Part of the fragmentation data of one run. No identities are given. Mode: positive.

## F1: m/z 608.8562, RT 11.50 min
226.951:100 336.926:59 200.950:26 331.929:16 225.053:15 404.916:14 198.954:13 220.935:13 362.921:13 242.939:12 361.029:12 200.964:11 540.892:11 265.051:11 420.880:11 282.984:11 376.953:11 216.920:10 280.922:9 339.039:9 386.856:9 232.917:9

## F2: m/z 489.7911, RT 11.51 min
226.951:100 216.918:28 288.919:22 225.055:19 284.955:16 327.019:16 288.914:15 322.970:14 288.923:13 353.909:12 453.378:11 225.070:11 268.971:11 488.241:10 199.126:10 280.882:10 436.907:10 447.086:10 226.987:10 286.977:9 324.910:9 328.019:9

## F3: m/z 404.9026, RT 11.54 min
200.950:100 379.031:53 200.962:40 225.052:39 352.011:21 243.194:20 222.910:19 226.878:19 250.198:19 338.972:19 311.047:18 307.201:17 337.170:17 330.923:17 350.147:17 319.229:16 285.072:16 195.160:15 202.169:15 271.013:15 314.931:15 381.413:15

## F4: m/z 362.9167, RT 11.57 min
226.951:100 276.872:50 323.960:48 296.869:38 226.052:34 233.112:34 225.054:28 292.928:25 294.878:25 318.907:23 234.057:22 236.881:22 283.260:22 194.938:21 297.922:20 321.987:20 253.870:19 274.885:19 280.918:19 355.215:19 235.204:19 258.865:19

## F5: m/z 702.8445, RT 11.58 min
226.952:100 430.914:30 362.930:16 288.921:8 566.891:8 364.919:6 498.899:6 589.930:5 294.935:5 338.966:5 415.875:5 198.956:5 236.908:5 256.967:5 498.882:5 227.955:4 304.966:4 431.834:4 567.863:4 348.893:4 306.089:4 398.866:4

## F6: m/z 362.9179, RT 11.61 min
226.950:100 225.048:43 294.928:11 227.844:9 327.222:9 257.112:8 269.159:8 234.861:8 200.951:7 234.913:7 227.888:7 224.905:7 248.972:7 336.957:7 259.888:6 274.201:6 295.962:6 319.273:6 233.152:6 312.951:6 327.152:6 361.288:6

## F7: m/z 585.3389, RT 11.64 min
226.951:100 225.047:23 200.951:19 310.932:18 216.923:17 326.991:15 371.222:15 361.032:15 362.926:15 449.911:14 226.971:13 198.952:12 242.925:12 332.914:11 382.920:11 256.960:11 447.902:11 469.868:11 226.910:11 294.940:11 423.052:11 346.955:10

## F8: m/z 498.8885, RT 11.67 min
226.951:100 225.054:22 226.967:19 362.926:8 283.172:8 361.026:7 362.912:6 368.881:4 430.908:4 225.075:4 327.199:3 368.893:3 362.863:3 219.175:3 239.144:3 430.849:2 226.897:2 316.933:2 204.922:2 267.943:2 334.808:2 403.940:2

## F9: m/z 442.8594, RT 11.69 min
226.952:100 441.297:42 306.896:38 278.923:30 316.959:29 344.990:27 352.735:25 331.917:24 231.032:23 274.949:23 226.982:23 285.147:21 290.924:21 369.917:21 227.952:21 325.048:21 386.877:21 323.053:20 346.182:20 373.056:20 326.817:19 338.963:19

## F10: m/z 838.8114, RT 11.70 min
226.951:100 242.922:21 430.920:17 226.986:13 227.956:12 198.957:11 702.864:11 256.962:9 216.921:8 225.053:8 228.959:7 347.892:7 836.583:6 236.982:6 738.998:6 361.060:6 294.930:6 748.643:6 298.855:5 226.052:5 566.879:5 634.869:5

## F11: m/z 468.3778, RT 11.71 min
283.178:100 245.117:88 262.926:77 356.896:62 195.121:54 272.908:51 272.899:50 288.916:50 225.886:49 246.122:48 264.909:48 226.946:46 218.922:43 330.909:43 262.979:41 283.258:40 310.863:37 331.031:36 244.940:35 216.919:33 264.927:33 328.882:33

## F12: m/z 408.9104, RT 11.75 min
195.124:100 272.946:77 272.954:61 220.934:52 225.052:50 226.949:49 341.018:37 379.021:33 204.959:33 204.966:33 400.726:31 215.007:27 246.949:26 341.154:26 270.961:25 313.831:25 350.336:25 407.048:25 270.940:24 309.933:23 339.042:23 195.083:23

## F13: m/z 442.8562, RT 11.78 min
226.951:100 260.891:49 349.898:34 382.974:32 236.909:28 304.906:27 260.918:23 304.882:23 382.871:23 403.814:22 407.347:22 344.987:20 317.056:20 348.993:19 402.244:19 236.978:19 282.977:19 372.164:19 216.917:18 225.045:18 428.798:18 226.967:17

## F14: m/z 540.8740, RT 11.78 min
336.927:100 200.952:69 226.950:53 225.055:31 327.201:21 407.013:20 456.965:15 267.093:14 362.935:14 294.911:13 316.861:13 226.979:13 328.208:13 226.053:12 294.921:12 404.926:12 257.944:11 337.927:11 430.926:11 198.962:11 336.978:11 200.983:10

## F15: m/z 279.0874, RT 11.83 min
201.045:100 219.056:86 203.068:26 220.058:25 201.068:21 224.868:14 205.021:13 276.273:13 250.193:12 195.995:11 203.002:11 249.105:11 250.171:11 205.082:11 220.035:11 248.134:10 236.257:10 213.936:9 227.123:9 216.070:9 202.046:8 262.173:6

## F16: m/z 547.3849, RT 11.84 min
305.136:100 226.949:42 306.145:21 489.803:13 323.150:13 225.053:10 211.025:10 272.942:7 323.170:7 336.799:7 471.807:6 302.903:6 200.954:6 424.906:5 324.145:5 472.797:5 335.805:4 410.942:4 424.933:4 426.803:4 487.971:4 271.883:4

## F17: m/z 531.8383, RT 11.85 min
226.954:100 200.951:83 489.816:80 361.023:69 194.931:52 198.959:51 329.217:45 465.220:44 336.804:42 398.904:42 435.368:39 200.974:36 453.777:36 326.895:25 216.924:24 372.929:23 327.821:22 231.884:22 272.922:21 326.950:21 352.971:21 360.962:21

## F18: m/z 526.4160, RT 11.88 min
327.201:100 226.947:74 200.952:24 288.927:23 198.955:19 198.964:19 294.795:18 256.964:18 320.959:18 510.409:16 342.903:15 411.864:15 362.937:14 404.956:14 416.870:14 254.971:13 452.883:13 467.866:12 324.956:12 195.147:12 282.974:12 411.963:12

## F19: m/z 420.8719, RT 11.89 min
216.923:100 239.146:74 226.949:60 322.966:41 263.906:17 273.086:17 418.351:17 226.062:16 239.124:16 356.018:16 200.953:15 238.082:15 217.073:15 241.031:15 247.014:15 293.185:15 220.935:15 234.936:15 304.903:15 323.967:15 222.969:14 233.985:14

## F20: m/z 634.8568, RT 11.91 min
226.952:100 362.929:70 430.909:37 225.050:27 361.023:14 220.932:13 262.923:13 430.934:13 227.048:13 268.901:12 300.896:11 415.878:11 457.879:11 486.901:11 457.911:9 496.996:9 226.056:9 234.928:9 314.978:9 445.012:9 613.876:9 227.062:8

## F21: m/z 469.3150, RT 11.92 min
283.172:100 245.120:52 283.184:49 413.267:34 283.208:29 226.948:23 353.898:23 287.204:22 208.880:21 331.917:20 200.952:18 285.938:17 254.894:17 303.930:17 264.912:16 267.106:15 443.294:15 251.859:14 272.897:14 294.936:14 342.161:14 342.969:14

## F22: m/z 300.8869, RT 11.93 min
245.118:100 245.183:26 232.907:14 245.136:14 225.978:13 216.926:12 265.216:12 220.207:12 206.188:11 235.169:11 256.222:11 270.024:10 198.918:10 283.263:10 299.144:10 259.212:10 205.119:9 222.924:7 245.271:7 283.191:7 234.791:6 200.095:5

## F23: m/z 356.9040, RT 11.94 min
220.938:100 288.917:86 203.075:39 249.078:26 339.351:24 338.332:23 236.928:23 289.188:21 313.192:21 221.935:19 210.999:19 252.107:19 205.097:18 221.960:18 272.945:18 303.238:18 261.968:16 288.941:16 301.207:16 197.081:15 223.969:15 244.978:15

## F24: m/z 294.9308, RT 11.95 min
225.054:100 226.951:94 203.069:45 203.101:22 293.300:15 225.077:14 241.093:14 234.976:13 226.096:13 259.175:12 201.038:11 290.917:11 247.876:11 293.229:10 258.935:9 259.084:9 266.916:8 203.142:8 277.131:8 254.883:7 201.170:6 203.194:6

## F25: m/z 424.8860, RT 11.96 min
245.118:100 288.921:40 220.935:25 239.144:20 239.154:17 226.955:14 246.119:13 331.921:13 225.050:11 203.072:10 245.144:9 302.910:8 247.111:6 288.944:5 423.266:5 320.807:4 219.060:4 209.155:4 262.984:4 363.967:4 367.926:4 388.417:4

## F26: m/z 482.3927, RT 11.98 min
283.173:100 226.954:79 226.888:32 278.888:28 283.202:27 345.078:27 254.900:26 265.044:26 225.055:25 226.968:24 259.131:19 284.839:19 320.883:18 447.465:18 244.900:18 390.964:18 413.908:18 439.811:18 236.911:17 305.139:17 305.939:17 392.877:17

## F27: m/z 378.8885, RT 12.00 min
195.122:100 337.978:98 226.892:64 226.897:59 226.888:48 207.874:45 218.869:44 225.073:43 254.893:37 322.962:36 225.872:35 226.949:35 277.904:33 344.339:31 257.104:31 214.985:30 218.849:30 242.903:30 311.863:30 321.945:30 277.873:29 312.940:27

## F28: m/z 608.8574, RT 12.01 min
336.926:100 226.955:48 200.953:46 404.915:35 242.924:28 472.901:18 288.925:16 225.051:15 404.890:13 270.986:13 257.244:10 338.974:9 356.071:9 567.860:9 455.888:9 285.804:8 198.925:8 267.933:8 439.332:8 477.548:8 267.924:8 377.144:7

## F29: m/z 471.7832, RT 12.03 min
200.952:100 226.954:28 336.925:25 254.888:17 294.919:16 225.047:12 257.244:11 270.985:11 379.035:10 200.978:9 218.874:9 243.942:8 335.890:8 325.001:8 305.951:8 407.018:8 194.934:7 469.317:7 316.963:7 301.093:7 225.061:7 230.976:7

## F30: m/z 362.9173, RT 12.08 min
226.951:100 225.053:64 203.064:17 226.970:14 361.270:14 226.889:12 199.093:11 306.984:11 230.979:11 247.915:11 269.172:10 301.898:10 226.900:10 279.035:10 293.033:9 226.059:9 236.871:9 324.215:9 214.985:9 215.998:9 291.899:9 218.874:8

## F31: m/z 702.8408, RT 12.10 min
226.952:100 430.913:44 294.938:27 216.925:19 288.922:14 362.925:14 198.959:12 564.995:11 320.911:10 226.992:10 431.917:9 498.908:9 344.991:9 266.050:8 331.915:8 342.311:8 255.973:8 227.956:8 632.778:7 675.845:7 200.955:7 270.706:7

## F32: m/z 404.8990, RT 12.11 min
200.955:100 195.123:67 224.921:28 311.062:28 226.954:26 360.321:24 339.051:19 236.914:18 224.169:17 272.897:17 284.924:17 286.018:16 288.936:16 289.918:16 387.172:16 271.046:16 275.940:16 306.933:16 371.110:16 246.920:15 339.180:15 233.040:14

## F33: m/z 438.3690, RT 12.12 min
239.149:100 232.908:26 300.892:15 303.033:14 322.887:11 300.992:10 211.024:10 345.001:10 236.989:9 274.170:9 372.846:9 220.926:9 318.980:9 321.874:9 325.037:9 421.001:9 240.139:8 204.926:8 248.945:8 234.908:8 257.900:8 301.210:8

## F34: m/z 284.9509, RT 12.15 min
195.169:100 251.191:97 244.937:87 229.014:77 198.964:69 207.117:69 245.129:69 255.105:69 216.919:67 219.103:67 221.090:59 217.027:51 241.167:51 199.044:41 218.953:38 257.994:38 250.171:31 254.727:23

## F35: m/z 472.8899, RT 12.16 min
200.953:100 226.948:33 226.952:24 225.051:20 208.880:19 336.929:18 270.991:18 283.170:17 361.013:17 226.943:17 339.155:17 198.956:16 268.961:14 355.867:13 407.014:13 357.139:12 404.925:12 295.920:11 379.049:11 226.070:10 434.198:10 331.920:10

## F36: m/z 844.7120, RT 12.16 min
226.951:100 547.469:32 599.502:29 294.934:19 362.929:12 200.950:11 242.928:10 548.462:10 430.901:9 566.887:9 243.945:8 256.964:8 548.480:8 263.240:8 211.205:8 280.896:8 632.852:8 285.237:7 268.961:7 634.956:7 566.881:6 228.954:6

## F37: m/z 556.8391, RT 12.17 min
226.953:100 225.055:39 371.247:32 288.919:29 352.895:21 216.918:18 352.929:15 350.906:14 216.929:14 371.213:14 244.949:13 362.926:12 362.912:12 343.082:11 444.968:11 462.863:11 518.910:11 265.043:11 341.940:11 485.934:11 522.995:11 286.888:11

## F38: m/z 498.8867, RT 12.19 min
226.951:100 362.926:14 293.039:13 283.172:10 225.051:8 361.021:5 225.071:5 362.026:5 430.838:4 487.817:4 226.052:3 218.918:3 294.948:3 306.891:3 395.009:3 301.022:3 430.035:3 305.848:3 253.806:3 294.933:3 385.992:3 400.968:3

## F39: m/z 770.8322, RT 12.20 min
226.951:100 430.902:24 362.923:15 498.898:14 294.941:13 198.954:12 216.922:12 200.946:12 226.992:11 361.035:10 225.053:10 511.856:9 218.916:7 632.979:7 227.948:7 227.962:7 242.924:7 303.221:7 565.000:7 262.921:7 361.047:7 403.877:6

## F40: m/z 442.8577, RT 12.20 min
226.953:100 306.895:45 226.939:35 238.908:35 344.986:29 258.968:26 256.930:22 376.892:22 226.981:22 308.906:21 441.305:21 219.175:19 225.084:19 306.930:19 322.869:19 365.809:19 397.823:19 423.426:19 424.880:19 435.050:19 243.971:18 268.906:18

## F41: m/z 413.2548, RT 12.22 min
216.919:100 411.358:100 220.935:77 225.047:77 345.075:73 279.905:62 217.890:60 213.010:55 243.020:55 308.004:55 264.929:53 266.851:52 387.989:50 395.366:50 224.923:48 351.285:48 254.873:47 277.911:47 281.919:47 302.210:47 317.940:47 339.716:47

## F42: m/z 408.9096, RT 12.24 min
195.123:100 226.948:36 195.146:34 272.944:31 225.051:28 204.954:18 209.893:14 260.921:12 343.902:12 322.918:12 339.020:12 236.937:11 272.131:11 205.049:11 320.002:11 343.851:11 407.332:11 266.916:11 282.918:11 200.097:10 220.167:10 248.892:10

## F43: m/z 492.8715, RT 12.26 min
288.922:100 226.951:56 466.001:30 220.932:24 288.957:19 342.918:18 331.921:15 225.054:15 272.949:14 424.356:13 298.929:11 290.931:11 317.078:11 358.883:11 277.083:11 433.796:11 398.956:10 215.164:10 312.856:10 330.814:10 405.961:10 425.022:10

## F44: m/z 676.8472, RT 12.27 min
226.953:100 200.951:55 404.915:43 200.963:40 200.966:31 361.027:30 472.899:28 288.923:25 225.053:24 404.939:20 495.263:20 663.460:19 380.884:18 267.930:17 551.327:15 540.902:15 430.914:14 499.906:14 216.924:13 414.857:13 540.879:13 655.768:13

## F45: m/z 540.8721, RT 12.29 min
336.925:100 226.952:77 200.947:65 225.053:63 327.196:50 257.249:31 200.968:27 284.962:24 422.841:23 330.841:22 294.922:20 362.918:20 302.878:19 438.851:19 487.822:19 354.831:17 418.029:17 268.942:16 430.922:16 267.106:15 272.940:15 485.815:15

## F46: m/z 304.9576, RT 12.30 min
245.119:100 259.246:20 194.936:11 240.162:11 203.085:11 248.096:11 205.001:11 251.898:11 273.147:11 222.935:10 244.945:10 202.109:9 203.983:9 212.242:9 263.238:9 250.137:8 265.066:8 200.988:8 232.020:8 246.115:8 289.048:8 211.024:8

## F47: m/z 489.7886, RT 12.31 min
226.950:100 288.928:38 216.922:35 301.817:19 422.999:19 254.897:19 220.935:17 395.003:17 265.044:15 285.000:15 340.204:15 286.825:14 329.930:14 200.954:14 314.804:13 430.798:13 284.939:13 201.016:12 280.969:12 447.271:12 452.892:12 470.257:12

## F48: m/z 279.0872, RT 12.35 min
201.043:100 219.055:55 202.053:21 250.186:15 238.054:11 203.076:10 201.066:9 203.020:8 197.002:7 244.976:7 205.014:6 206.118:6 226.985:6 202.998:5 247.057:5 276.258:5 202.854:5 277.039:5 205.091:5 262.094:5 201.122:5 219.171:4

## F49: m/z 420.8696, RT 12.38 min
226.952:100 322.961:40 216.922:32 272.937:26 355.012:23 327.019:22 333.026:19 202.168:18 288.913:17 226.978:15 301.933:14 222.988:14 300.979:14 380.054:14 395.975:14 289.019:13 363.333:13 363.841:13 201.109:13 220.937:13 224.905:13 275.104:13

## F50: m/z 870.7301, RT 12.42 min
226.952:100 573.489:97 599.502:43 263.238:24 574.497:21 430.912:17 198.954:16 600.510:15 284.955:12 242.927:11 573.574:10 246.230:9 576.885:7 608.878:7 622.885:7 736.678:7 310.920:6 226.990:6 294.935:6 362.936:6 573.541:6 336.929:6

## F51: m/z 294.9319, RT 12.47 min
225.054:100 226.953:90 203.074:59 242.973:32 277.190:30 249.179:26 226.052:26 264.267:25 293.174:25 238.907:23 249.228:22 259.207:22 225.905:21 264.202:21 293.111:21 227.957:21 228.975:21 255.003:21 293.135:20 229.045:19 203.911:18 219.137:16

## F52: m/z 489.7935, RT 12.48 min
226.948:100 216.926:78 288.927:50 225.047:34 444.985:27 225.056:27 228.958:23 383.005:23 350.990:22 446.799:22 395.017:21 254.977:20 329.953:20 270.991:16 422.998:16 308.921:15 369.049:15 487.491:15 203.072:14 229.954:14 354.889:14 397.810:14

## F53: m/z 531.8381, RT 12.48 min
226.952:100 318.792:79 200.954:55 329.209:44 225.052:40 489.803:39 354.818:34 198.955:34 330.212:31 265.044:25 216.921:24 216.935:22 331.925:22 471.791:22 430.801:21 398.891:20 301.810:20 336.805:20 472.795:19 312.799:19 428.788:19 465.221:19

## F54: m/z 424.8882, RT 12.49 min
245.120:100 203.073:54 288.924:47 239.148:42 220.936:30 226.955:18 246.130:10 245.140:10 216.919:10 245.154:9 263.121:7 263.132:6 331.914:6 247.137:6 338.231:6 289.821:5 261.898:5 324.855:5 195.120:5 278.969:5 398.834:5 204.068:5

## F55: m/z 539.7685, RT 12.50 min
200.953:100 336.928:83 327.206:65 226.949:49 294.922:26 288.919:22 225.048:18 335.029:17 216.920:16 336.038:16 336.971:16 288.934:16 267.100:15 360.878:15 360.955:15 331.831:14 374.906:13 497.830:13 327.279:13 382.810:12 290.982:12 523.311:11

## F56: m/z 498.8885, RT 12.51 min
226.951:100 225.052:26 362.925:14 361.031:8 294.936:7 283.174:7 226.052:3 254.887:3 354.909:3 295.943:3 225.076:2 428.836:2 287.169:2 304.967:2 430.893:2 275.897:2 239.145:2 266.943:2 446.795:2

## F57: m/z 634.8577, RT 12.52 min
226.951:100 430.910:50 362.929:37 225.053:29 361.031:13 430.852:13 498.903:13 200.955:11 457.884:10 482.867:8 267.920:7 392.887:7 226.993:7 242.941:7 431.924:7 566.884:7 426.905:6 392.873:6 242.953:6 389.253:6 518.869:6 587.892:6

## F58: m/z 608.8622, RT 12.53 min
226.953:100 336.924:91 404.910:72 200.953:60 225.050:44 337.934:30 430.915:26 336.949:23 362.934:22 362.919:21 200.993:19 472.904:19 200.983:17 242.926:16 361.025:15 471.801:15 267.924:15 362.905:15 407.028:14 338.952:14 475.881:13 246.943:13

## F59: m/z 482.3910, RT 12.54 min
226.951:100 283.178:95 288.917:36 216.926:32 232.898:29 383.806:23 284.176:22 239.150:16 291.149:15 330.900:15 252.895:15 414.331:15 224.123:14 281.835:14 350.961:13 384.970:13 436.868:13 200.944:13 231.211:13 258.033:13 356.916:13 367.075:13

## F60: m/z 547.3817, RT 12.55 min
305.135:100 226.953:22 489.812:21 323.148:19 306.138:18 471.792:13 336.802:11 318.791:11 354.812:9 225.050:8 307.148:8 453.787:7 225.063:7 478.936:6 324.147:5 323.173:5 362.925:5 306.165:4 296.965:4 398.836:4 211.021:4 387.990:4

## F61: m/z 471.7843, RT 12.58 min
200.951:100 200.969:57 225.052:56 469.333:41 281.908:31 284.218:29 336.802:28 254.887:28 336.951:27 226.953:26 469.349:26 226.895:24 294.951:24 381.800:24 208.881:23 356.814:21 426.808:21 310.917:20 226.057:18 256.957:18 442.373:18 268.951:18

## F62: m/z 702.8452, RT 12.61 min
226.950:100 430.910:55 498.895:22 294.942:15 242.925:14 362.934:13 566.890:12 288.922:8 498.878:8 498.933:8 362.913:7 265.049:7 361.028:7 398.906:6 499.895:6 296.971:6 502.901:6 226.053:6 274.899:6 363.946:6 246.940:5 495.036:5

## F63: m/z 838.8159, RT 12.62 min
226.950:100 430.917:15 566.884:12 242.918:11 362.952:11 226.974:11 702.861:10 288.919:10 294.936:10 256.956:9 566.905:9 228.951:8 200.956:8 398.831:8 430.894:7 372.913:7 499.889:7 402.917:6 308.896:6 498.898:6 566.935:6 362.928:6
